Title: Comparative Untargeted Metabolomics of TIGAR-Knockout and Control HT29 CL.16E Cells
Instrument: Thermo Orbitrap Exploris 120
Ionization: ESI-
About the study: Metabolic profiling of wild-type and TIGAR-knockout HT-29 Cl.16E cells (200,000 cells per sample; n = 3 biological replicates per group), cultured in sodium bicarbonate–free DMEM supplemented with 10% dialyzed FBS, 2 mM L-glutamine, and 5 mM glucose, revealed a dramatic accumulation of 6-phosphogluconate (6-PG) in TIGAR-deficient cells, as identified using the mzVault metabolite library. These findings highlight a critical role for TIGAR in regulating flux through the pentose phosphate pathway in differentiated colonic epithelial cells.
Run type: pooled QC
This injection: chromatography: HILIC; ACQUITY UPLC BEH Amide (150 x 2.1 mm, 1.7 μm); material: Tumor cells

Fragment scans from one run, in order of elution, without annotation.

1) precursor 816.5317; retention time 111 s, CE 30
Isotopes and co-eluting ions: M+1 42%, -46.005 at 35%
168.043: 146
202.079: 770
203.085: 345
224.069: 104
253.217: 291
255.233: 712
256.236: 99
257.227: 117
259.244: 73
277.217: 897
279.233: 146
281.249: 503
301.217: 450
302.221: 167
303.233: 999
304.236: 147
305.248: 253
480.310: 104

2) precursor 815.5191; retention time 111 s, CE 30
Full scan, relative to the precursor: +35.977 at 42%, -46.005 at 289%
168.043: 138
171.104: 94
202.079: 949
203.086: 402
224.069: 120
253.217: 323
255.233: 999
256.237: 137
257.227: 202
275.203: 105
277.217: 591
279.235: 108
281.249: 362
301.218: 951
302.221: 276
303.233: 896
305.249: 154
480.308: 158

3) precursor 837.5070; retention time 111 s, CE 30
92.928: 306
94.925: 124
108.902: 176
140.976: 186
142.973: 184
202.079: 999
203.086: 532
253.218: 161
461.992: 146
462.988: 185
463.986: 201
464.988: 96
488.492: 139
489.489: 150
490.490: 163
491.489: 93
515.994: 101
516.991: 113

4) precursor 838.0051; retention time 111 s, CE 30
92.928: 224
94.925: 139
108.902: 224
140.977: 139
142.973: 142
202.079: 999
203.086: 503
253.217: 191
409.986: 80
437.489: 78
461.992: 98
462.986: 134
463.989: 131
489.493: 92
490.491: 186
491.485: 122
498.989: 84
499.659: 94

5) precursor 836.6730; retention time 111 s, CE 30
92.928: 228
140.976: 158
142.974: 106
195.977: 77
202.079: 999
203.086: 515
281.249: 75
436.489: 101
461.992: 95
462.988: 178
463.989: 164
481.325: 76
488.490: 184
489.493: 156
490.482: 141
498.992: 86
515.993: 108
516.991: 73

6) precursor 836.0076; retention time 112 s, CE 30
92.928: 207
140.976: 150
142.974: 83
193.980: 79
202.079: 999
203.086: 477
281.249: 62
460.989: 138
461.992: 126
462.991: 155
463.990: 86
487.497: 67
488.491: 138
489.489: 176
490.491: 129
497.661: 84
498.326: 74
514.996: 80

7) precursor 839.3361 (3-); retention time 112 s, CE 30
202.079: 999
203.086: 625
253.217: 599
255.234: 187
281.248: 221
283.244: 171
301.217: 265
327.233: 399
329.250: 140
410.653: 109
411.318: 129
411.986: 147
426.991: 141
428.985: 165
429.655: 142
499.659: 114
517.991: 123
790.538: 298

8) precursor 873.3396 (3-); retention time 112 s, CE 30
202.079: 999
202.102: 73
203.086: 630
329.250: 72
409.322: 117
410.650: 97
426.325: 89
426.991: 145
427.655: 130
428.321: 169
428.987: 89
445.320: 112
445.990: 169
446.652: 102
462.988: 118
464.323: 97
491.494: 58
2494.133: 58

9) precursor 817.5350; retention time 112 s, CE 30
168.043: 87
202.079: 394
203.086: 188
224.069: 67
253.218: 102
255.233: 312
256.236: 60
277.217: 439
278.221: 92
279.233: 999
281.249: 682
282.252: 73
301.217: 113
302.222: 62
303.233: 410
304.236: 97
305.248: 249
506.324: 69

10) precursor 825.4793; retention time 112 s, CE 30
92.928: 346
94.925: 999
96.923: 69
108.902: 74
202.079: 743
203.086: 342
257.227: 55
281.250: 51
282.253: 47
283.248: 60
301.218: 188
327.232: 110
329.249: 99
466.331: 45

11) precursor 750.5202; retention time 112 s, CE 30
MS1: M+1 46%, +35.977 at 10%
202.079: 548
203.086: 281
251.201: 91
253.217: 999
254.222: 115
464.312: 82
700.531: 51

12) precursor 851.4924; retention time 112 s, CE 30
92.928: 999
94.925: 437
108.902: 46
202.079: 140
203.086: 61
281.249: 59
327.232: 44
499.656: 40

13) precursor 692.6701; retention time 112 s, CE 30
123.950: 45
140.976: 64
202.079: 999
203.086: 520
353.988: 46
354.985: 108
355.985: 80
408.992: 45
435.486: 42

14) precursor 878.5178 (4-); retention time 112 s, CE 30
202.079: 999
203.086: 686
218.494: 60
291.133: 48
497.017: 55
939.252: 58
1927.380: 60
2188.902: 64
2857.755: 89

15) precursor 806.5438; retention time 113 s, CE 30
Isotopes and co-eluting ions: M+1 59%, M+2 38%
202.079: 69
253.217: 72
267.233: 726
268.236: 79
279.233: 169
280.236: 41
281.248: 999
282.252: 116
756.563: 52

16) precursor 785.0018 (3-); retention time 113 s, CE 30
202.079: 999
202.101: 58
203.086: 673
281.250: 85
392.989: 41
409.987: 45
461.999: 47
462.991: 40
463.985: 84
490.490: 60
498.994: 42
2068.101: 44

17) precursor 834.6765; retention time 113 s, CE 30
140.976: 76
142.974: 58
152.996: 66
202.055: 55
202.079: 999
202.102: 55
203.086: 487
255.233: 49
281.249: 130
283.266: 138
435.492: 50
459.997: 62
460.989: 51
461.991: 73
487.496: 49
488.499: 79
489.492: 80
515.996: 51

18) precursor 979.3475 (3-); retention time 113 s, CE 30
202.079: 450
203.086: 365
445.320: 200
462.320: 174
462.991: 227
479.323: 243
479.991: 376
480.656: 394
481.322: 479
481.986: 335
496.991: 279
497.658: 740
498.324: 853
498.990: 999
499.654: 729
500.321: 301
515.326: 170
515.994: 161

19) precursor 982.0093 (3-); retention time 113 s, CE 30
202.079: 999
203.088: 652
249.291: 55
369.095: 62
481.334: 98
481.644: 89
481.989: 143
482.653: 115
498.328: 127
498.992: 154
499.657: 202
500.323: 302
500.646: 102
500.992: 120
502.647: 76
518.656: 94
921.981: 62
2361.193: 69

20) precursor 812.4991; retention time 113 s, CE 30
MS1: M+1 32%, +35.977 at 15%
92.928: 60
94.925: 190
108.903: 85
202.079: 999
203.086: 461
227.202: 141
253.217: 308
257.229: 59
281.249: 60
301.217: 272
327.233: 70

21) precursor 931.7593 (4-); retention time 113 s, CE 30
202.079: 999
203.087: 761
554.660: 100
586.676: 86
589.334: 108
606.337: 112
623.338: 143
623.997: 96
624.662: 111
625.652: 105
642.330: 285
642.998: 142
659.006: 91
659.335: 214
660.004: 122
678.332: 91
694.670: 130
695.342: 112

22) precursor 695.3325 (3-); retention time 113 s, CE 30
202.079: 999
203.086: 578
355.983: 362
356.982: 426
382.485: 520
383.485: 360
408.986: 421
409.984: 501
410.982: 480
435.487: 440
436.488: 564
437.486: 504
438.485: 323
461.990: 359
462.988: 596
463.987: 590
464.986: 329
489.490: 288

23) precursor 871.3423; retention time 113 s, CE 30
92.928: 155
94.925: 63
110.899: 197
112.896: 151
140.976: 46
142.974: 54
202.079: 999
202.102: 45
203.086: 475
253.220: 53
281.249: 177
282.254: 51
283.264: 72
327.233: 44
329.251: 159
461.992: 48
489.494: 41
515.998: 43

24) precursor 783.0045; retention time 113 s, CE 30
92.928: 50
140.976: 59
202.079: 999
202.102: 60
203.086: 495
241.217: 168
253.217: 257
254.222: 116
255.233: 361
256.236: 59
267.233: 318
268.238: 118
269.249: 109
281.249: 659
282.252: 206
436.490: 54
462.995: 51
730.579: 53

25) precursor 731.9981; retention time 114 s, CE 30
140.977: 62
142.973: 71
202.079: 999
203.086: 467
253.218: 98
255.234: 76
281.249: 115
409.989: 48

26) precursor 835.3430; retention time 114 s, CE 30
92.928: 113
140.977: 110
142.974: 62
193.980: 79
202.079: 999
203.086: 530
281.249: 90
283.265: 112
460.998: 110
462.993: 118
463.989: 62
479.993: 69
487.495: 91
488.495: 137
489.494: 125
498.323: 81
514.993: 81
515.993: 84

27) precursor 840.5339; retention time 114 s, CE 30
94.925: 261
108.902: 999
110.899: 362
140.976: 112
142.973: 156
168.043: 157
202.079: 198
224.069: 107
253.217: 944
254.221: 138
255.233: 556
257.227: 114
281.248: 531
283.243: 217
301.217: 510
327.233: 427
329.248: 271
464.988: 111

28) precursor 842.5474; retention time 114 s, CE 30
108.902: 107
110.899: 584
168.043: 162
171.103: 111
202.079: 999
203.086: 510
253.217: 319
254.221: 109
255.233: 738
281.249: 609
282.253: 124
301.218: 301
302.222: 91
303.233: 726
304.238: 96
327.233: 135
329.249: 649
330.253: 78

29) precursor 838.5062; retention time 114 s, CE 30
92.928: 285
94.925: 221
108.902: 356
140.976: 139
142.973: 165
202.079: 999
203.086: 450
253.217: 304
461.992: 105
462.990: 212
463.984: 162
464.987: 129
490.491: 135
498.990: 104
499.657: 157
500.324: 113
516.992: 122
517.990: 113

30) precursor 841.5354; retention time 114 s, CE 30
94.925: 106
108.902: 434
110.899: 479
168.044: 112
202.079: 999
203.086: 529
224.070: 93
253.217: 581
254.221: 134
255.233: 606
257.229: 104
281.249: 553
282.253: 94
283.245: 151
301.217: 407
303.232: 362
327.233: 226
329.248: 539

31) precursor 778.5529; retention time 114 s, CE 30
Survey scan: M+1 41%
202.079: 53
253.217: 999
254.221: 112
267.233: 260
279.233: 179
281.249: 161
492.348: 63
728.553: 71

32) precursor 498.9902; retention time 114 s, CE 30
70.946: 85
72.943: 48
87.973: 53
140.976: 96
142.973: 82
193.980: 83
195.976: 127
197.972: 47
202.055: 67
202.079: 999
203.086: 501
248.979: 49

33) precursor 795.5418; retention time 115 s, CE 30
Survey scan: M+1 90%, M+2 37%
168.043: 53
202.079: 69
253.217: 472
254.220: 176
255.233: 336
256.236: 78
279.233: 48
281.249: 999
282.252: 330
283.256: 44

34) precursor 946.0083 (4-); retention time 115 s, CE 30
202.079: 999
203.086: 749
641.667: 255
642.328: 523
642.665: 237
642.995: 215
643.661: 249
644.331: 211
659.335: 256
660.008: 301
660.663: 222
678.333: 218
679.002: 255
679.665: 233
695.333: 331
695.997: 526
696.666: 327
697.335: 212

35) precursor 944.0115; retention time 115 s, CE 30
202.079: 999
203.086: 437
498.331: 160
515.329: 199
515.990: 143
516.659: 197
517.324: 159
534.322: 149
551.328: 241
551.994: 275
552.657: 228
553.324: 179
553.992: 134
570.994: 127
586.663: 161
587.330: 167
587.996: 206
588.664: 134

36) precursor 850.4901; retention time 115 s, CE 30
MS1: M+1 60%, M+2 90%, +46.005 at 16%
92.928: 999
94.925: 62
202.079: 59
281.249: 48

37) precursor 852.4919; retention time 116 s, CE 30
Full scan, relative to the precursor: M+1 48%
92.928: 839
94.925: 999
108.902: 84
202.079: 575
203.086: 286
281.250: 58
500.323: 40

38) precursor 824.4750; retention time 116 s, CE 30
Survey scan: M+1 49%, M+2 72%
92.928: 999
94.925: 291
202.079: 496
203.086: 289
253.219: 54
281.249: 791
282.252: 590
283.256: 142

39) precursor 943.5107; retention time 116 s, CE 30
135.945: 162
184.938: 149
202.079: 999
203.086: 579
498.325: 127
515.995: 142
516.657: 169
517.322: 163
532.998: 131
534.327: 132
550.661: 200
551.327: 222
551.991: 340
552.662: 137
553.328: 158
569.666: 154
586.664: 151
587.998: 150

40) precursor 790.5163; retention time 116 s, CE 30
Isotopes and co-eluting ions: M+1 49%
168.043: 77
202.079: 105
203.087: 52
224.069: 67
227.202: 58
251.201: 232
253.217: 808
254.221: 76
255.233: 288
277.217: 699
278.220: 92
279.233: 999
280.236: 100
281.248: 211
303.233: 44
305.248: 44
478.292: 42
740.523: 63

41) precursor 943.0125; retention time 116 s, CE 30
135.946: 113
184.938: 99
202.079: 999
203.086: 485
515.327: 138
515.992: 160
516.658: 85
517.323: 129
532.995: 87
550.663: 114
551.327: 160
551.995: 213
552.664: 150
568.994: 76
586.001: 77
586.667: 106
587.999: 80
604.997: 83

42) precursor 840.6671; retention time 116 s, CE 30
94.925: 165
108.902: 626
110.899: 235
142.973: 86
168.044: 100
202.079: 999
203.086: 438
224.070: 85
253.217: 530
254.222: 64
255.233: 376
257.228: 71
281.249: 381
283.242: 133
301.217: 404
327.233: 278
329.249: 166
491.490: 85

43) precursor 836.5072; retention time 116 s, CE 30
92.928: 195
140.976: 155
142.973: 144
195.977: 68
202.079: 999
203.086: 434
435.494: 75
460.992: 71
461.989: 123
462.986: 145
463.990: 97
488.493: 108
489.492: 107
490.492: 142
497.000: 72
498.990: 75
515.992: 90
516.991: 80

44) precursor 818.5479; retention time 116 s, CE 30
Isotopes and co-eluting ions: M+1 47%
168.043: 55
202.079: 58
224.069: 40
253.217: 69
255.233: 123
277.217: 195
278.221: 62
279.233: 999
280.236: 107
281.248: 587
282.252: 80
303.233: 102
304.236: 41
305.248: 191
506.325: 54
768.554: 47

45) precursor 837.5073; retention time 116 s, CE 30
92.928: 240
108.902: 129
140.976: 145
142.973: 148
195.977: 109
202.079: 999
203.086: 468
253.216: 130
461.993: 95
462.988: 224
463.987: 160
464.987: 92
479.993: 89
489.491: 214
490.488: 125
498.992: 128
516.993: 111
517.991: 96

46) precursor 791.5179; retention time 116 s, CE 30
168.043: 50
202.079: 84
203.087: 44
253.217: 999
255.233: 68
277.217: 53
279.233: 197
281.248: 757
742.540: 52

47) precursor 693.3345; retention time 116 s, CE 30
87.973: 40
140.977: 58
142.973: 52
202.079: 999
203.087: 440
353.985: 50
354.987: 83
355.987: 63
356.983: 43
407.988: 50
408.986: 56
409.984: 46

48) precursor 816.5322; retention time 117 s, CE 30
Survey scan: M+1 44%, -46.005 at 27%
168.042: 108
202.079: 882
203.086: 475
224.070: 93
227.203: 64
253.218: 253
255.233: 458
256.238: 81
257.229: 72
277.217: 999
278.221: 81
279.234: 169
281.249: 460
301.217: 243
302.222: 123
303.233: 632
304.238: 76
305.249: 187

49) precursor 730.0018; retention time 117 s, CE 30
87.973: 61
140.977: 51
142.973: 45
202.055: 62
202.079: 999
202.102: 53
203.086: 513
253.217: 203
254.222: 91
255.233: 82
267.234: 116
281.248: 235
356.983: 61
409.988: 54

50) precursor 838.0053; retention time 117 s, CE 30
92.928: 266
94.926: 102
108.902: 187
140.977: 111
142.973: 194
202.079: 999
203.086: 497
253.217: 146
461.994: 108
462.987: 153
463.988: 156
464.986: 102
489.491: 152
490.489: 162
492.486: 98
498.990: 94
499.654: 93
516.991: 134

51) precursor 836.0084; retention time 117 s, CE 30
92.928: 163
140.976: 118
142.973: 92
202.079: 999
203.086: 395
281.250: 59
460.989: 118
461.992: 101
462.992: 82
463.987: 95
488.491: 123
489.491: 126
490.494: 73
497.659: 71
514.001: 55
514.996: 69
515.990: 105
542.495: 63

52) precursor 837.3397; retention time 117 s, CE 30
92.928: 827
108.902: 298
140.976: 534
142.973: 552
195.976: 262
202.079: 999
203.086: 435
253.218: 305
409.985: 258
461.990: 456
462.989: 540
463.987: 440
488.492: 293
489.489: 418
490.490: 537
491.489: 343
498.327: 263
515.991: 296

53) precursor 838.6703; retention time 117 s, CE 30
92.928: 167
94.925: 170
108.902: 273
140.976: 164
142.973: 151
195.977: 121
202.079: 999
203.086: 572
253.217: 216
436.489: 92
461.992: 140
462.990: 184
463.988: 170
464.983: 147
490.491: 107
491.487: 92
516.991: 115
517.991: 118

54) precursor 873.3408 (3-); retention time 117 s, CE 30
202.079: 999
202.102: 55
203.086: 615
203.107: 52
426.991: 119
427.656: 188
428.321: 125
428.986: 121
443.997: 56
444.656: 105
445.323: 96
445.986: 135
446.654: 103
498.317: 52
569.000: 45
724.275: 47
1996.342: 58
2426.296: 58

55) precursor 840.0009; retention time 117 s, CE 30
92.928: 95
94.925: 145
108.902: 548
110.899: 130
140.977: 115
142.973: 125
202.079: 999
203.086: 521
253.217: 442
255.234: 266
281.249: 272
283.244: 129
301.218: 280
327.233: 252
329.249: 91
463.988: 114
464.984: 165
491.490: 125

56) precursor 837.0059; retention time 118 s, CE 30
92.928: 259
140.976: 140
142.973: 175
195.977: 82
202.079: 999
203.086: 501
436.487: 117
460.996: 85
461.993: 126
462.989: 203
463.988: 157
488.494: 151
489.492: 190
490.490: 149
491.491: 114
498.327: 116
498.989: 90
515.993: 147

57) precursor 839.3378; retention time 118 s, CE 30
92.928: 201
94.925: 188
108.902: 367
140.977: 113
142.973: 142
195.976: 83
202.079: 999
203.086: 495
253.217: 350
255.234: 114
281.250: 73
301.219: 95
327.233: 138
463.989: 115
464.989: 83
490.490: 106
491.490: 104
492.490: 76

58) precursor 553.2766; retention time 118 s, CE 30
59.014: 45
72.943: 48
78.959: 52
140.012: 218
140.976: 56
142.973: 43
195.977: 56
196.038: 119
202.079: 999
202.102: 51
203.086: 560
229.196: 44
242.044: 105
283.243: 120
284.247: 51
327.234: 139
328.234: 57
329.249: 325

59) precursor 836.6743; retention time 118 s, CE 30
92.928: 726
140.976: 575
142.973: 485
195.977: 254
202.079: 999
203.086: 437
435.488: 290
436.487: 267
461.991: 481
462.988: 683
463.987: 374
488.491: 446
489.491: 480
490.489: 472
497.658: 271
498.324: 324
498.990: 295
515.991: 302

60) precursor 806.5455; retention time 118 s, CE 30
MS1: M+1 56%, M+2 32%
168.044: 48
202.079: 632
203.086: 292
253.217: 80
255.234: 44
267.233: 851
268.236: 104
279.233: 174
280.238: 48
281.249: 999
282.252: 105
492.339: 46
756.563: 72

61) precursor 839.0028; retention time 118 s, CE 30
92.928: 178
94.925: 171
108.902: 275
125.947: 67
140.976: 123
142.973: 149
202.079: 999
203.086: 516
253.216: 207
436.486: 87
437.487: 81
462.990: 89
463.986: 129
464.981: 130
489.491: 97
490.491: 107
491.489: 118
500.984: 67

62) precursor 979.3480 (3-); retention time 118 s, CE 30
202.079: 423
203.086: 350
462.985: 216
479.325: 210
479.991: 407
480.656: 506
481.320: 387
481.986: 295
496.328: 168
496.991: 359
497.656: 731
498.323: 866
498.651: 168
498.988: 999
499.654: 573
499.976: 168
500.320: 258
516.654: 226

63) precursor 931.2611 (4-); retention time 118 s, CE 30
200.914: 124
202.079: 999
203.086: 633
570.993: 121
587.332: 122
605.676: 125
606.334: 217
606.999: 169
623.335: 192
624.006: 126
624.668: 134
639.661: 98
640.339: 168
641.004: 172
641.665: 217
658.003: 119
658.663: 103
659.340: 176

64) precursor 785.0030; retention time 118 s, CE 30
140.977: 56
142.974: 53
202.079: 999
202.101: 47
203.086: 439
281.248: 59
436.488: 51
462.989: 61
489.493: 41

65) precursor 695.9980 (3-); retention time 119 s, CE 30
202.079: 999
203.086: 562
253.218: 50
383.485: 43
384.485: 43
408.988: 60
409.989: 50
410.987: 54
436.492: 50
437.487: 68
462.990: 50

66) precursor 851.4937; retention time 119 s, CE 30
92.928: 749
94.925: 324
202.079: 999
203.086: 520

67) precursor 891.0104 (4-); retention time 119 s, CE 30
201.074: 41
202.055: 58
202.079: 999
203.086: 738
553.326: 49
587.997: 41
588.665: 42

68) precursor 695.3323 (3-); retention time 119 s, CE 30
201.071: 46
202.079: 999
203.086: 492
357.981: 42
382.489: 45
409.989: 53
435.493: 51
436.488: 64
437.489: 69
438.487: 52
461.994: 45
462.990: 71
463.985: 80
464.987: 42

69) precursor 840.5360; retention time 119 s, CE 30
94.925: 247
108.902: 999
110.899: 302
140.976: 135
142.973: 175
168.043: 151
171.103: 132
202.079: 859
203.086: 459
253.217: 759
255.233: 652
257.227: 144
281.249: 634
283.243: 258
301.217: 631
327.233: 568
329.249: 217
464.986: 136

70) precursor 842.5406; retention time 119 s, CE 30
108.902: 59
110.899: 206
168.042: 57
171.103: 50
202.079: 999
203.086: 544
224.071: 45
253.217: 100
255.233: 239
281.249: 191
301.218: 107
303.233: 239
327.232: 58
329.248: 186

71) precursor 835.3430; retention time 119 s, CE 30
140.977: 53
202.079: 999
203.086: 497
283.264: 42
461.988: 56
488.496: 59

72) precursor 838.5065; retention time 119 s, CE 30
92.928: 103
94.925: 75
108.902: 108
140.976: 70
142.973: 88
202.079: 999
203.087: 457
253.216: 103
461.993: 46
462.994: 53
463.988: 66
464.985: 71
489.491: 56
490.485: 73
491.489: 58
498.991: 43
499.656: 41
517.994: 40

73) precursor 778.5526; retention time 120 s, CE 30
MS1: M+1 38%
202.079: 165
203.087: 70
239.202: 46
253.217: 999
254.221: 110
267.233: 347
279.233: 187
281.249: 145
492.348: 56
728.553: 62

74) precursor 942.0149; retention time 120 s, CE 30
135.946: 45
201.070: 41
202.079: 999
203.086: 570
551.333: 48
586.668: 41
